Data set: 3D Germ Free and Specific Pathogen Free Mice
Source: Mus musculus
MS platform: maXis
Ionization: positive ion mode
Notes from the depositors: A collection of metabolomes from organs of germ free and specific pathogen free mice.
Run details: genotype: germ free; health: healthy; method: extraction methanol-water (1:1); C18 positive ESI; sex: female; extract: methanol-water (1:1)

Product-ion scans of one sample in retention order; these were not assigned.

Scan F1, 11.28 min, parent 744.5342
strong (>30%): 744.541
medium (5-30%): 742.518 632.403 308.145 200.126 383.234 684.528 162.994 605.555 428.720 165.880 287.192 409.185 223.897

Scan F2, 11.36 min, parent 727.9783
strong (>30%): 685.442 250.136
medium (5-30%): 686.444 87.056 295.147 345.223 536.400 666.532 287.186 354.900 240.281 481.336 725.615 252.101

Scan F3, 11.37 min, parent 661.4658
strong (>30%): 661.465
medium (5-30%): 308.155 658.513 295.188 549.336 277.185 489.314 270.222 91.901 61.085 659.502 95.084 135.006 420.313

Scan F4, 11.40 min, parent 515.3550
strong (>30%): 515.357
medium (5-30%): 184.893 513.349 322.875 308.994 163.058 266.164 82.946 469.322 125.996 498.477 221.001 340.963 377.262

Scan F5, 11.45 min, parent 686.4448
strong (>30%): 686.444 183.213 117.095 175.172 216.924 683.479 346.217 129.093 158.968 683.931 443.285 621.552 295.147 327.207

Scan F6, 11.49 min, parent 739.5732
strong (>30%): 308.149 262.145 200.121 684.508 575.425
medium (5-30%): 630.397 288.127 576.427 309.152 684.556 365.220 420.271 736.461 312.297

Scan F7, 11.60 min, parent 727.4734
strong (>30%): 685.436 686.432 512.366 226.947
medium (5-30%): 687.431 658.503 661.468 727.473 203.126 206.137 256.988 568.421 185.201 460.277

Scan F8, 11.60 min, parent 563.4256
strong (>30%): 563.425
medium (5-30%): 282.279 561.460 561.373 561.322 451.305 561.525 311.314 560.512 516.334 358.379 339.173 560.388 283.046

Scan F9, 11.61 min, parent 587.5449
strong (>30%): 587.546
medium (5-30%): 585.464 95.089 491.244 422.245 585.478 165.099 190.110 449.184 231.170 246.108 329.681 217.075 259.054

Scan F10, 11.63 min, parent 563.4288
strong (>30%): 563.427 561.321 310.313
medium (5-30%): 451.302 560.522 282.277 561.387 337.189 453.307 180.081 427.159 561.451 252.970 328.345

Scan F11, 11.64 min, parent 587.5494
strong (>30%): 587.550
medium (5-30%): 73.956 90.978 93.073 585.552 226.950 105.076 226.974 585.461 250.882 282.281 231.020 585.514 244.898

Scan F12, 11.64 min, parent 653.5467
strong (>30%): 264.124 265.124 192.137
medium (5-30%): 282.130 225.076 163.114 544.348 653.544 207.068 432.238 650.528 283.319 179.075 218.116

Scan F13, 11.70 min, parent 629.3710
strong (>30%): 629.370
medium (5-30%): 585.529 627.488 412.882 452.784 572.308 407.327 240.989 454.334 258.961 329.006 395.000 487.321 135.002

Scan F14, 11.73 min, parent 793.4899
strong (>30%): 793.485 791.530
medium (5-30%): 135.006 184.076 244.166 646.191 285.815 410.796 664.467 206.899 791.623 250.172 211.090 305.170

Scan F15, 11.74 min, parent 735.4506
strong (>30%): 735.448
medium (5-30%): 345.183 317.182 184.079 575.429 363.996 668.580 147.007 215.149 715.651 288.112 372.126 445.257 226.952

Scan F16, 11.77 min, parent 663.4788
strong (>30%): 663.479 661.474
medium (5-30%): 660.509 225.084 597.364 475.291 232.900 493.340 357.139 381.171 629.431 293.145 291.127 413.805

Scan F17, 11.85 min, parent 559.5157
strong (>30%): 559.514 515.313
medium (5-30%): 443.214 435.294 335.894 254.116 499.110 439.185 191.025 244.791 295.915 232.979 469.377 495.254

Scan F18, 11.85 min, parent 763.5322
strong (>30%): 763.527 761.513
medium (5-30%): 185.077 761.550 261.170 109.151 184.081 761.653 712.461 746.542 327.668 278.182 688.487 429.282

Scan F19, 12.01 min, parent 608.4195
strong (>30%): 608.419
medium (5-30%): 211.087 232.127 102.051 184.886
weak (<5%): 165.113 286.317 605.418 211.168 541.395 588.005 310.298 605.497 588.390

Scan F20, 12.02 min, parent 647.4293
strong (>30%): 608.419
medium (5-30%): 609.416 647.436 607.248 123.080 287.188 609.522 175.140 589.452 317.943 373.229 607.003 176.065 522.589

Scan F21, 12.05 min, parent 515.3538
strong (>30%): 515.352
medium (5-30%): 513.417 193.021 273.103 202.905 131.852 184.884 330.309 383.058 427.267 283.200 439.192 242.290 256.258

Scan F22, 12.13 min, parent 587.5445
strong (>30%): 587.542
medium (5-30%): 216.921 483.915 90.978 385.990 585.481 91.004 200.953 119.110 158.962 188.028 469.329 474.918 120.999

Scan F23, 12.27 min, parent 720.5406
strong (>30%): 720.545 608.413
medium (5-30%): 288.952 322.237 548.393 158.992 208.141 260.130 274.222 70.879 222.977 410.256 417.003 205.922

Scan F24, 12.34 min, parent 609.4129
strong (>30%): 609.410
medium (5-30%): 330.020 260.858 251.151 333.162 373.739 200.959 210.042 180.823 322.937 234.936 445.110 480.042 567.514

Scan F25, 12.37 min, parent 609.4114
strong (>30%): 609.409
medium (5-30%): 441.218 565.994 407.899 437.209 240.877 588.374 256.006 588.868 90.977 368.175 432.777 470.149 396.830

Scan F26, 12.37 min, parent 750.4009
strong (>30%): 709.376 711.378 710.376
medium (5-30%): 712.372 750.392 244.003 513.405 253.262 362.922 748.475 445.301 647.332 447.906 710.521

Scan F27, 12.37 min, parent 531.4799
strong (>30%): 531.479
medium (5-30%): 158.962 158.022 134.018 145.025 294.080 447.200 447.969 90.979 170.906 189.062 347.236 493.443 104.999

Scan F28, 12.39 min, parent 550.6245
strong (>30%): 550.624
medium (5-30%): 261.089 294.736 89.061 216.946 260.993 410.482 366.980 260.932 135.000 116.094 257.039 530.341 158.969

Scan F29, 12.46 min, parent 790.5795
strong (>30%): 790.577
medium (5-30%): 788.587 394.192 525.811 729.515 99.085 216.912 284.913 420.932 117.091 713.162 131.077 368.960 487.859

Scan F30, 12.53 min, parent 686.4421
strong (>30%): 686.435 257.065 239.054 425.245 577.376 314.136 158.962 313.127 582.431 315.154 238.832 413.295 253.210 610.421

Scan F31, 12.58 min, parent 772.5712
strong (>30%): 772.576
medium (5-30%): 391.286 520.360 575.434 302.158 226.954 95.049 446.968 383.157 151.106 443.210 243.943 179.098 157.103

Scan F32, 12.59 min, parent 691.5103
strong (>30%): 691.510 689.495
medium (5-30%): 579.393 580.392 577.371 467.265 226.947 649.970 305.172 272.122 632.983 260.981 561.863 689.245

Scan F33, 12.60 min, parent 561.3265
strong (>30%): 559.380 559.517 561.325
medium (5-30%): 514.353 216.918 134.025 329.242 286.984 186.913 337.865 162.053 226.951 439.706 282.272

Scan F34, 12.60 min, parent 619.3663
strong (>30%): 619.363 617.387
medium (5-30%): 464.532 237.112 90.979 218.915 554.363 230.981 617.520 220.956 162.995 213.149 381.012 321.145

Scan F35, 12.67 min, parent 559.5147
strong (>30%): 559.513 226.947 557.492 551.978 556.555 449.311 556.462 135.004 184.886 162.057 350.331 90.977 198.994 270.965

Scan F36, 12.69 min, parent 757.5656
strong (>30%): 757.569
medium (5-30%): 689.487 647.447 262.991 248.986 443.276 372.242 218.957 233.174 283.259 524.352 146.980 452.908 552.543

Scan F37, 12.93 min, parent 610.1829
strong (>30%): 355.069 356.069 285.010 299.059 239.094
medium (5-30%): 221.087 357.068 400.987 286.013 149.045 415.037 418.991 147.066 240.094

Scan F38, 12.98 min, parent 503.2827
strong (>30%): 503.282
medium (5-30%): 457.280 353.237 242.846 176.069 96.921 358.241 400.235 285.125 365.099 501.471 210.052 259.122 417.258

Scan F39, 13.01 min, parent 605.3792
strong (>30%): 537.397 603.411 538.401
medium (5-30%): 539.400 533.157 133.101 491.386 221.083 582.422 196.994 251.029 158.967 329.112 605.372

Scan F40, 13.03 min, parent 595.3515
strong (>30%): 537.394 538.398
medium (5-30%): 539.390 82.947 525.323 593.543 332.199 133.087 205.103 351.213 280.268 591.451 80.954 369.204

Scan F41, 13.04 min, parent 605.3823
strong (>30%): 537.393 538.396
medium (5-30%): 603.405 539.396 540.393 200.956 543.464 309.318 533.524 143.019 457.263 305.095 242.297 321.151

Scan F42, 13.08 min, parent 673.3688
strong (>30%): 537.393
medium (5-30%): 538.400 539.409 129.055 657.486 160.980 563.381 553.361 393.194 415.326 325.308 469.161 185.077 383.207

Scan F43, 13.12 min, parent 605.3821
strong (>30%): 537.396 538.398 539.393
medium (5-30%): 603.402 540.386 524.632 95.065 151.151 534.063 544.927 603.278 430.172 178.857 337.997

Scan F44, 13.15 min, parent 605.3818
strong (>30%): 537.395 603.409 538.396
medium (5-30%): 539.403 516.418 537.467 180.896 487.403 417.254 471.347 419.954 341.165 388.977 344.142

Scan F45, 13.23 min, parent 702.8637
strong (>30%): 226.952 158.965
medium (5-30%): 362.926 430.910 227.954 90.976 537.391 294.938 364.848 339.286 538.410 361.095 437.204 301.219
